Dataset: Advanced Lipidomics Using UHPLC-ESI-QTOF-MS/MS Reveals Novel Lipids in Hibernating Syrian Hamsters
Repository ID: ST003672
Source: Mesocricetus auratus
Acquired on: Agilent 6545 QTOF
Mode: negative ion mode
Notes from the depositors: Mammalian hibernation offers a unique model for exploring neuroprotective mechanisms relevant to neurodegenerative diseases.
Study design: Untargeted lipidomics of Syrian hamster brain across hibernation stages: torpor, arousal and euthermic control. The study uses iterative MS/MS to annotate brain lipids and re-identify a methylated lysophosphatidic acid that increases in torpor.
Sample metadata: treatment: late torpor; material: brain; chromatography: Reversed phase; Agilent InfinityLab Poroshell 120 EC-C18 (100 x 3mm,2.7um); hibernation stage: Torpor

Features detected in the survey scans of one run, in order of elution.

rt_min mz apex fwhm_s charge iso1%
9.28 471.334 1.7e3 200 - -
9.29 811.606 2.3e3 8 - -
9.29 255.197 6.6e2 9 - -
9.30 813.607 5.1e3 7 1 25
9.30 868.611 4.4e3 9 1 47
9.30 974.608 2.4e3 9 1 70
9.30 772.591 1.3e3 9 1 53
9.30 1056.611 1.2e3 8 1 71
9.30 866.601 1.1e3 7 1 59
9.31 722.503 1.1e3 11 - -
9.31 951.618 9.6e2 8 1 42
9.31 808.557 6.8e2 4 1 50
9.33 647.539 3.4e3 9 - -
9.34 678.518 2.3e3 10 1 18
9.34 858.546 1.3e3 17 - -
9.34 608.523 1.3e3 8 1 46
9.34 723.506 7.1e2 12 - -
9.35 582.526 1.0e3 8 1 42
9.35 840.710 8.5e2 8 - -
9.35 854.726 7.2e2 9 1 61
9.36 628.528 1.1e3 8 - -
9.37 694.471 6.5e2 12 - -
9.37 984.602 2.8e3 15 1 29
9.37 744.553 1.2e3 12 - -
9.37 590.512 9.0e2 9 1 36
9.37 846.791 7.7e2 8 - -
9.37 642.445 6.9e2 10 - -
9.38 916.570 1.0e3 13 1 59
9.38 856.542 9.5e2 12 - -
9.38 1009.595 8.0e2 17 - -
9.39 1578.166 2.7e3 10 1 97
9.39 860.471 1.2e3 17 - -
9.39 882.546 8.9e2 13 - -
9.39 998.572 8.3e2 16 1 57
9.39 859.548 7.6e2 15 - -
9.40 924.587 7.8e2 15 - -
9.41 621.473 4.5e3 25 - -
9.41 755.483 2.6e3 15 1 45
9.41 794.547 2.4e3 13 - -
9.41 822.571 1.2e3 14 - -
9.41 822.600 1.1e3 12 - -
9.41 925.591 1.0e3 14 - -
9.42 1660.169 1.5e3 8 1 81
9.42 774.542 1.5e3 10 - -
9.42 1004.578 1.4e3 16 - -
9.42 690.507 1.1e3 10 1 54
9.42 796.546 1.0e3 15 - -
9.42 1080.575 6.9e2 13 - -
9.42 872.562 6.8e2 8 - -
9.42 926.589 2.4e3 15 1 53
9.42 876.548 1.7e3 16 - -
9.42 903.596 1.6e3 14 1 27
9.42 1147.605 1.5e3 15 - -
9.42 958.552 7.6e2 16 - -
9.42 772.526 7.1e2 10 1 54
9.43 903.570 1.4e3 12 1 49
9.43 878.546 7.7e2 16 1 47
9.43 838.491 6.4e2 15 - -
9.44 843.588 1.3e3 14 - -
9.44 985.569 6.5e2 11 - -
9.45 964.547 8.2e2 17 - -
9.46 859.468 2.4e3 15 - -
9.46 922.575 2.0e3 17 1 59
9.46 751.546 7.3e2 9 - -
9.47 1146.602 2.5e3 16 - -
9.47 941.471 1.4e3 16 - -
9.47 837.486 1.3e3 16 - -
9.47 1005.581 6.8e2 17 - -
9.48 849.545 7.9e2 9 - -
9.49 814.559 2.3e3 36 - -
9.49 942.475 7.2e2 17 - -
9.49 1188.589 6.9e2 16 - -
9.50 724.528 2.8e3 10 1 44
9.50 623.480 7.0e2 9 - -
9.51 848.541 1.5e3 9 - -
9.53 815.563 1.1e3 39 - -
9.54 761.531 1.2e3 9 - -
9.54 1550.114 1.0e3 7 - -
9.55 313.237 6.7e2 25 - -
9.57 760.527 2.6e3 10 - -
9.57 897.538 1.2e3 11 - -
9.57 1551.118 8.6e2 9 1 63
9.57 411.277 8.4e2 41 - -
9.57 1076.538 7.5e2 13 - -
9.58 888.518 1.3e3 11 - -
9.59 912.533 1.3e3 13 - -
9.59 606.278 8.5e2 5 - -
9.59 995.540 8.4e2 11 - -
9.59 1200.551 7.7e2 15 - -
9.59 957.521 6.9e2 12 - -
9.61 293.175 3.6e3 55 - -
9.61 875.525 2.3e3 13 - -
9.61 899.539 1.8e3 11 - -
9.61 726.317 1.5e3 12 - -
9.61 981.540 9.0e2 10 - -
9.61 562.312 7.0e2 11 - -
9.62 1036.547 5.1e3 11 1 51
9.62 960.604 3.1e3 10 1 55
9.62 529.461 1.9e3 51 - -
9.62 1582.083 1.5e3 8 1 119
9.62 848.497 1.4e3 11 1 56
9.62 644.314 1.4e3 12 1 45
9.62 970.531 9.1e2 13 1 77
9.62 889.523 8.6e2 12 - -
9.62 783.577 7.7e2 11 - -
9.62 811.609 7.1e2 8 - -
9.62 1604.065 1.6e3 8 1 90
9.62 408.283 1.4e3 28 - -
9.62 278.186 1.0e3 17 - -
9.62 808.320 9.0e2 13 - -
9.62 913.536 8.1e2 11 1 46
9.62 667.300 7.4e2 12 - -
9.62 859.594 6.7e2 9 - -
9.63 584.293 1.5e3 11 - -
9.63 894.523 1.3e3 13 1 60
9.63 1062.541 9.1e2 12 - -
9.63 292.202 8.8e2 19 - -
9.63 508.356 7.8e2 35 - -
9.63 746.604 7.8e2 9 - -
9.63 471.383 6.5e2 15 - -
9.64 807.594 3.9e3 8 1 50
9.64 1118.549 2.3e3 12 1 52
9.64 1038.553 8.9e2 14 - -
9.64 930.499 7.6e2 11 - -
9.65 305.214 3.9e3 15 1 21
9.65 898.536 3.5e3 12 - -
9.65 666.296 2.0e3 11 - -
9.65 804.620 1.9e3 9 1 47
9.66 780.575 3.4e3 8 1 46
9.66 994.536 1.2e3 12 - -
9.66 810.607 1.2e3 7 - -
9.66 858.591 1.2e3 10 - -
9.66 936.498 9.1e2 15 - -
9.66 962.607 7.2e2 14 - -
9.66 934.515 6.5e2 13 - -
9.67 291.199 4.4e3 18 - -
9.67 745.601 2.9e3 9 - -
9.67 830.613 2.2e3 8 1 53
9.67 319.230 1.8e3 13 - -
9.67 309.172 1.1e3 21 - -
9.67 1042.607 8.8e2 10 - -
9.67 340.203 1.1e3 23 - -
9.67 748.300 1.1e3 13 1 43
9.67 900.545 7.0e2 5 - -
9.68 355.284 6.5e2 28 - -
9.69 986.620 4.3e3 9 1 66
9.70 1008.607 1.5e3 15 - -
9.70 421.297 1.2e3 54 - -
9.70 1091.612 8.4e2 10 - -
9.71 652.512 9.7e2 10 1 40
9.72 880.528 2.8e3 12 - -
9.72 523.451 1.5e3 9 1 47
9.72 1068.623 1.1e3 9 1 65
9.72 824.521 9.0e2 9 - -
9.72 538.518 9.0e2 7 - -
9.72 1172.612 6.8e2 6 - -
9.72 253.216 9.7e2 11 - -
9.72 736.527 6.6e2 8 - -
9.73 601.514 1.5e3 8 - -
9.73 962.531 1.2e3 11 - -
9.74 605.477 4.5e3 11 1 45
9.74 881.531 1.4e3 11 - -
9.75 1090.601 9.4e2 31 - -
9.75 171.138 8.1e2 49 - -
9.76 817.558 8.8e2 11 - -
9.77 101.060 8.5e2 9 - -
9.77 1044.533 7.9e2 11 - -
9.77 963.535 7.2e2 11 - -
9.77 150.998 6.7e2 18 - -
9.79 950.609 3.4e3 10 1 53
9.79 816.555 1.9e3 11 - -
9.80 299.258 9.7e2 26 - -
9.81 468.281 3.3e3 12 - -
9.82 1033.614 1.1e3 10 - -
9.82 1114.615 7.3e2 9 - -
9.84 1032.612 1.6e3 11 - -
9.84 876.622 1.1e3 10 1 56
9.85 306.995 6.5e2 21 - -
9.86 427.017 8.3e2 19 - -
9.86 188.962 6.4e2 6 - -
9.87 172.997 1.0e3 14 - -
9.87 255.198 6.9e2 2 - -
9.87 228.938 1.1e3 13 - -
9.88 151.995 2.9e3 104 - -
9.89 806.529 6.8e2 10 1 52
9.90 756.598 3.4e3 9 1 53
9.90 748.528 2.8e3 10 1 42
9.90 725.531 1.3e3 11 - -
9.90 816.619 1.2e3 9 1 78
9.91 143.991 1.2e3 14 - -
9.92 439.320 7.7e2 15 - -
9.92 770.614 7.7e2 21 - -
9.92 551.011 6.4e2 21 - -
9.93 724.528 2.5e3 10 - -
9.93 182.970 8.7e2 19 - -
9.94 596.544 1.6e3 23 - -
9.94 345.014 7.6e2 21 - -
9.95 593.019 1.9e3 17 - -
9.95 873.630 1.7e3 9 1 58
9.95 146.968 1.3e3 17 - -
9.95 806.590 1.2e3 13 - -
9.95 955.633 9.2e2 9 - -
9.96 595.541 3.6e3 22 - -
9.96 286.184 6.8e2 19 - -
9.98 518.298 6.6e2 13 - -
9.99 907.547 1.8e3 9 - -
10.00 101.966 1.9e3 85 - -
10.00 894.615 8.8e2 18 - -
10.01 717.009 7.4e2 17 - -
10.01 442.264 7.1e2 23 - -
10.01 826.545 1.3e3 10 - -
10.01 773.577 1.0e3 10 - -
10.01 664.281 9.5e2 16 - -
10.01 1070.550 9.5e2 9 1 60
10.01 745.547 8.3e2 12 - -
10.01 989.550 7.8e2 11 - -
10.01 642.299 7.0e2 13 - -
10.03 908.549 6.8e2 11 - -
10.04 744.544 4.1e3 12 - -
10.04 825.547 3.8e3 11 - -
10.04 906.544 3.5e3 10 - -
10.04 988.546 1.4e3 11 - -
10.04 394.317 8.3e2 19 - -
10.05 312.298 6.8e2 57 - -
10.06 468.281 3.6e3 5 - -
10.06 265.147 1.6e3 12 - -
10.07 1038.541 8.6e2 13 - -
10.07 292.202 8.1e2 14 - -
10.08 736.527 1.8e3 11 1 49
10.08 586.496 1.5e3 10 - -
10.08 1176.550 9.9e2 14 - -
10.08 808.320 8.0e2 16 - -
10.09 613.515 3.9e3 10 - -
10.09 875.539 1.5e3 13 - -
10.09 145.049 8.4e2 15 - -
10.09 886.494 7.4e2 10 - -
10.09 1052.539 7.1e2 12 - -
10.10 1094.549 2.7e3 12 1 57
10.10 664.513 1.7e3 10 1 41
10.10 271.227 1.1e3 14 - -
10.10 970.536 1.1e3 12 - -
10.10 294.179 7.9e2 12 - -
10.10 933.538 7.4e2 11 - -
10.10 776.552 6.7e2 16 - -
10.11 824.497 1.7e3 9 1 51
10.11 636.536 1.3e3 10 - -
10.11 864.519 1.1e3 13 1 49
10.11 1556.066 1.1e3 8 1 102
10.11 1534.081 1.1e3 8 1 97
10.11 278.186 1.1e3 15 - -
10.11 957.543 7.5e2 11 - -
10.11 1012.547 4.6e3 12 1 62
10.11 319.230 1.5e3 11 - -
10.11 584.293 1.4e3 13 1 36
10.11 912.497 1.1e3 14 - -
10.11 946.532 1.0e3 13 - -
10.11 906.500 7.4e2 11 - -
10.11 221.153 7.1e2 11 - -
10.11 686.265 7.1e2 12 - -
10.11 134.894 6.9e2 12 - -
10.12 305.214 3.1e3 15 - -
10.12 874.536 3.0e3 11 - -
10.12 666.296 2.0e3 13 - -
10.12 851.527 1.9e3 12 1 52
10.12 876.540 7.2e2 12 - -
10.13 550.519 1.8e3 8 1 45
10.13 614.518 1.6e3 10 - -
10.13 956.538 1.5e3 12 - -
10.13 873.538 9.4e2 11 - -
10.13 1177.554 8.4e2 14 - -
10.13 587.499 7.9e2 8 - -
10.13 828.288 7.0e2 16 - -
10.14 644.314 1.3e3 12 1 37
10.14 726.317 1.2e3 12 - -
10.14 746.285 8.9e2 13 - -
10.14 973.627 7.0e2 3 - -
10.14 642.566 6.9e2 13 - -
10.14 996.619 6.7e2 13 - -
10.14 933.523 6.5e2 7 - -
10.14 637.538 6.4e2 8 - -
10.15 850.574 2.7e3 8 - -
10.15 870.523 1.1e3 12 - -
10.15 199.169 1.0e3 14 - -
10.15 396.316 8.5e2 16 - -
10.15 1096.553 7.3e2 13 - -
10.16 468.281 3.9e3 13 - -
10.16 1218.540 6.9e2 14 1 76
10.16 749.554 6.7e2 12 - -
10.16 171.065 1.8e3 88 - -
10.16 1052.628 1.5e3 12 1 73
10.16 1074.610 8.5e2 12 1 54
10.17 904.618 2.3e3 11 - -
10.17 851.576 1.2e3 10 - -
10.17 944.610 9.0e2 11 1 54
10.17 795.615 8.4e2 7 - -
10.17 598.539 7.1e2 10 1 60
10.19 764.580 4.7e3 9 1 49
10.19 748.299 1.1e3 13 1 27
10.19 775.610 6.9e2 12 1 52
10.19 1134.630 6.7e2 12 1 62
10.20 842.596 3.1e3 9 - -
10.20 813.622 1.5e3 8 - -
10.20 860.554 9.9e2 8 1 64
10.21 794.612 1.8e3 7 - -
10.21 750.544 2.9e3 15 - -
10.21 804.631 1.0e3 11 - -
10.21 126.058 8.0e2 22 - -
10.22 728.603 3.9e3 10 - -
10.22 395.313 2.5e3 20 - -
10.22 843.600 1.7e3 8 - -
10.22 774.543 1.3e3 13 1 68
10.22 624.556 1.1e3 18 1 58
10.24 751.547 1.7e3 16 - -
10.24 803.627 1.3e3 11 - -
10.24 952.629 7.8e2 10 1 62
10.24 832.546 7.7e2 14 - -
10.25 729.607 1.9e3 10 - -
10.25 870.626 1.6e3 11 1 56
10.26 580.530 8.8e2 10 - -
10.27 643.525 8.5e2 12 - -
10.31 806.591 2.2e3 12 - -
10.32 695.546 1.4e3 37 - -
10.33 168.971 4.3e3 94 - -
10.36 123.968 9.1e2 17 - -
10.36 1039.925 6.5e2 35 - -
10.36 793.556 1.8e3 20 - -
10.36 116.972 1.2e3 32 - -
10.36 776.580 1.2e3 11 1 61
10.36 807.594 1.2e3 11 - -
10.37 146.008 7.0e2 15 - -
10.38 182.970 1.1e3 39 - -
10.39 306.995 8.9e2 30 - -
10.40 156.942 1.1e3 17 - -
10.41 223.019 1.9e3 43 - -
10.41 178.944 8.9e2 15 - -
10.42 439.320 9.4e2 50 - -
10.43 782.613 8.8e2 9 - -
10.44 147.004 1.8e3 61 - -
10.44 551.012 1.2e3 40 - -
10.45 792.552 3.1e3 20 - -
10.45 799.010 7.4e2 36 - -
10.45 170.968 6.5e2 15 - -
10.46 345.014 1.0e3 47 - -
10.46 352.998 1.0e3 17 - -
10.46 696.548 8.6e2 34 - -
10.47 359.030 6.6e2 51 - -
10.48 213.185 8.3e2 7 - -
10.49 388.029 6.5e2 55 - -
10.50 176.949 1.1e3 66 - -
10.50 265.007 1.0e3 39 - -
10.50 169.983 6.7e2 11 - -
10.50 476.990 6.6e2 41 - -
10.51 441.032 7.9e2 44 - -
10.51 468.281 2.2e3 2 - -
10.51 765.528 1.5e3 9 - -
10.51 865.580 9.8e2 11 1 53
10.51 843.544 8.1e2 9 1 54
10.51 174.827 7.8e2 22 - -
10.51 984.603 7.7e2 10 - -
10.51 808.629 7.2e2 12 - -
10.52 962.621 4.4e3 10 1 66
10.52 170.832 1.6e3 30 - -
10.52 909.639 9.9e2 10 - -
10.52 1066.606 8.9e2 12 1 64
10.52 483.021 6.9e2 21 - -
10.53 1044.623 1.3e3 10 1 66
10.54 409.404 2.8e3 37 - -
10.54 593.019 1.9e3 57 - -
10.54 1148.608 6.7e2 10 1 59
10.55 800.624 1.8e3 10 1 57
10.55 429.013 1.5e3 41 - -
10.55 988.634 1.3e3 11 1 58
10.57 143.991 1.5e3 33 - -
10.57 172.830 1.2e3 30 - -
10.57 675.021 1.2e3 35 - -
10.59 427.017 9.3e2 50 - -
10.59 101.002 6.4e2 20 - -
10.60 148.982 6.7e2 13 - -
10.61 803.599 7.8e2 12 1 52
10.61 188.960 7.6e2 24 - -
10.61 802.594 6.6e2 16 - -
10.61 1006.009 1.2e3 43 - -
10.62 167.975 1.3e3 79 - -
10.63 146.967 1.8e3 34 - -
10.64 149.978 2.1e3 88 - -
10.64 639.531 7.5e2 11 - -
10.65 410.407 1.0e3 33 - -
10.66 636.556 2.0e3 12 1 50
10.66 942.005 9.8e2 103 - -
10.66 228.938 1.7e3 16 - -
10.66 168.835 1.1e3 29 - -
10.66 160.934 8.6e2 7 - -
10.68 492.969 6.5e2 44 - -
10.69 832.606 3.1e3 15 1 52
10.69 185.944 6.7e2 27 - -
10.70 347.010 2.8e3 62 - -
10.71 779.598 9.7e2 15 - -
10.71 891.596 9.6e2 13 - -
10.71 102.974 1.1e3 85 - -
10.71 996.552 9.4e2 9 1 59
